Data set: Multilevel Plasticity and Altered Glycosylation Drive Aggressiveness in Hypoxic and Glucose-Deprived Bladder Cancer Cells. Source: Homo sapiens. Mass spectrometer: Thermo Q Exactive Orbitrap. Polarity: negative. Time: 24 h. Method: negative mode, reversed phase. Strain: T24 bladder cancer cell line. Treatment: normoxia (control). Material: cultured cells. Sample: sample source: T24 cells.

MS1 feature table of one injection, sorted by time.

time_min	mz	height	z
6.31	160.9757	4.0e5	-
6.31	202.0091	2.0e5	-
6.31	502.8600	6.1e4	-
6.31	252.9042	5.6e4	-
6.33	224.1660	2.7e5	-
6.33	154.8978	1.5e5	-
6.33	194.0823	6.9e4	-
6.33	280.9058	5.5e4	-
6.35	512.3011	4.7e5	1
6.35	237.8868	3.9e5	-
6.35	246.8871	1.3e5	-
6.35	233.8087	6.2e4	-
6.35	168.9198	5.9e4	-
6.35	185.0818	5.9e4	-
6.35	306.8602	5.8e4	-
6.37	176.9615	1.9e5	-
6.37	303.9128	1.2e5	-
6.37	305.9185	9.3e4	-
6.37	467.8357	9.0e4	-
6.37	389.8928	8.9e4	-
6.37	308.9080	7.9e4	-
6.37	193.8395	5.9e4	-
6.37	214.9646	5.6e4	-
6.39	442.3188	1.3e5	-
6.39	195.9391	7.7e4	-
6.39	337.8926	7.3e4	-
6.39	156.9630	4.9e4	-
6.39	148.9424	4.7e4	-
6.42	253.2180	2.4e5	-
6.42	278.9084	9.1e4	-
6.44	319.8905	6.2e5	-
6.44	321.9059	4.5e5	-
6.44	226.9660	1.2e5	-
6.44	226.9449	1.1e5	-
6.44	418.8960	8.7e4	-
6.44	214.8907	8.4e4	-
6.44	222.8995	8.4e4	-
6.44	353.8957	5.4e4	-
6.44	362.8746	5.4e4	-
6.44	121.9059	5.3e4	-
6.46	279.1611	5.9e5	1
6.46	215.8807	5.8e5	-
6.46	311.8767	7.6e4	-
6.46	263.8775	7.4e4	-
6.46	146.9442	7.4e4	-
6.46	272.9602	6.8e4	-
6.46	123.0080	5.8e4	-
6.46	275.9179	4.8e4	-
6.46	163.8724	4.6e4	-
6.48	211.1341	3.6e5	-
6.48	305.9277	2.3e5	-
6.48	201.1497	1.2e5	-
6.48	187.8697	1.1e5	-
6.48	257.9980	9.5e4	-
6.48	344.8634	6.2e4	-
6.48	169.8873	5.4e4	-
6.48	127.0393	5.1e4	-
6.50	242.9440	6.4e5	-
6.50	195.8552	4.7e5	-
6.50	195.1390	4.4e5	-
6.50	235.1708	1.4e5	-
6.50	155.0264	1.2e5	-
6.50	311.8592	6.8e4	-
6.50	229.1813	6.2e4	-
6.50	94.9797	4.8e4	-
6.53	140.9855	4.0e5	-
6.53	176.9615	2.1e5	-
6.53	97.0109	1.8e5	-
6.53	424.2486	1.4e5	-
6.53	241.1451	1.3e5	-
6.53	214.8974	8.3e4	-
6.55	197.8522	5.7e5	-
6.55	174.9475	1.4e5	-
6.55	214.8694	8.8e4	-
6.55	356.9257	5.8e4	-
6.55	130.9652	5.0e4	-
6.57	227.1657	1.2e5	-
6.57	187.8524	1.0e5	-
6.57	447.1360	8.9e4	-
6.57	171.0659	7.1e4	-
6.57	180.8619	6.3e4	-
6.59	529.2914	1.8e5	-
6.59	502.2726	1.3e5	-
6.61	310.0161	5.4e5	-
6.61	433.0129	4.6e5	-
6.61	302.0577	4.5e5	-
6.61	304.0724	4.0e5	-
6.61	271.1047	3.7e5	-
6.61	320.0448	3.6e5	-
6.61	337.0352	3.4e5	-
6.61	417.0410	3.4e5	-
6.61	293.0258	3.1e5	-
6.61	353.0372	2.8e5	-
6.61	277.0533	2.5e5	-
6.61	159.8863	2.5e5	-
6.61	355.0699	2.4e5	-
6.61	371.0424	1.7e5	-
6.61	450.0033	1.6e5	-
6.61	449.1751	1.4e5	-
6.61	284.9941	1.3e5	-
6.61	401.0631	1.2e5	-
6.61	422.9838	1.1e5	-
6.61	498.9680	9.2e4	-
6.61	578.9437	7.3e4	-
6.64	282.9970	2.7e5	-
6.64	312.0131	1.6e5	-
6.64	432.0160	1.5e5	-
6.64	482.9956	1.5e5	-
6.64	434.0304	1.3e5	-
6.64	271.1924	1.2e5	-
6.64	301.0593	9.9e4	-
6.64	193.8394	6.1e4	-
6.64	160.9823	5.7e4	-
6.66	516.3348	1.0e5	-
6.66	195.8740	6.2e4	-
6.68	293.1769	2.4e5	-
6.68	303.2340	2.2e5	-
6.68	450.2642	2.2e5	-
6.68	295.1560	1.6e5	-
6.68	279.2339	1.0e5	-
6.68	149.8867	8.4e4	-
6.68	222.8744	5.5e4	-
6.72	215.1654	1.5e5	-
6.72	528.2881	9.7e4	-
6.72	276.8975	5.9e4	-
6.72	357.8271	5.9e4	-
6.75	213.1498	1.4e5	-
6.75	555.3073	1.0e5	-
6.75	214.8618	7.7e4	-
6.75	283.1924	7.5e4	-
6.75	405.8653	7.2e4	-
6.75	189.8432	7.1e4	-
6.75	189.8702	6.6e4	-
6.75	384.8480	5.9e4	-
6.75	245.8954	5.9e4	-
6.75	157.8627	5.1e4	-
6.77	206.9219	4.9e5	-
6.77	273.0932	2.9e5	-
6.77	249.1502	2.4e5	-
6.77	305.0789	2.0e5	-
6.77	147.0134	1.0e5	-
6.77	438.8580	7.8e4	-
6.77	281.1404	6.8e4	-
6.77	483.8085	6.1e4	-
6.79	286.9772	2.0e5	-
6.79	174.9669	1.2e5	-
6.79	177.9661	9.4e4	-
6.79	394.9753	8.8e4	-
6.79	296.8835	8.7e4	-
6.79	163.9509	7.5e4	-
6.79	320.9031	6.5e4	-
6.79	387.8782	6.0e4	-
6.79	186.8733	5.5e4	-
6.79	322.8914	5.5e4	-
6.81	247.8729	2.0e5	-
6.81	369.8729	1.1e5	-
6.81	456.7894	6.6e4	-
6.81	180.9127	6.0e4	-
6.81	169.9071	5.5e4	-
6.81	130.9653	5.0e4	-
6.81	502.8600	4.9e4	-
6.83	138.8595	1.4e5	-
6.83	225.1500	9.0e4	-
6.83	267.8490	8.7e4	-
6.83	195.8741	6.2e4	-
6.83	329.8457	6.2e4	-
6.83	183.0042	5.8e4	-
6.83	188.9716	5.8e4	-
6.86	443.2779	2.2e5	-
6.86	176.9616	2.0e5	-
6.86	496.3062	9.6e4	-
6.86	389.8929	7.4e4	-
6.86	229.1814	5.8e4	-
6.86	256.8390	5.4e4	-
6.88	301.0980	6.6e4	-
6.88	144.1105	6.0e4	-
6.88	182.9213	5.7e4	-
6.88	272.9601	5.6e4	-
6.88	325.8344	5.4e4	-
6.88	518.8336	5.2e4	-
6.88	189.8457	4.7e4	-
6.90	351.1860	7.9e4	-
6.90	189.8508	6.0e4	-
6.90	215.8693	5.8e4	-
6.90	216.8537	5.7e4	-
6.90	172.1421	5.7e4	-
6.90	371.8703	5.6e4	-
6.90	204.9666	4.8e4	-
6.90	214.8655	4.7e4	-
6.92	239.9142	1.6e5	-
6.92	408.2535	1.1e5	-
6.92	101.0598	7.4e4	-
6.92	253.1453	5.1e4	-
6.94	174.9687	1.4e5	-
6.94	174.9483	1.3e5	-
6.94	187.8760	1.2e5	-
6.94	187.8521	1.1e5	-
6.94	176.9689	8.7e4	-
6.94	214.8981	8.5e4	-
6.94	310.9320	7.9e4	-
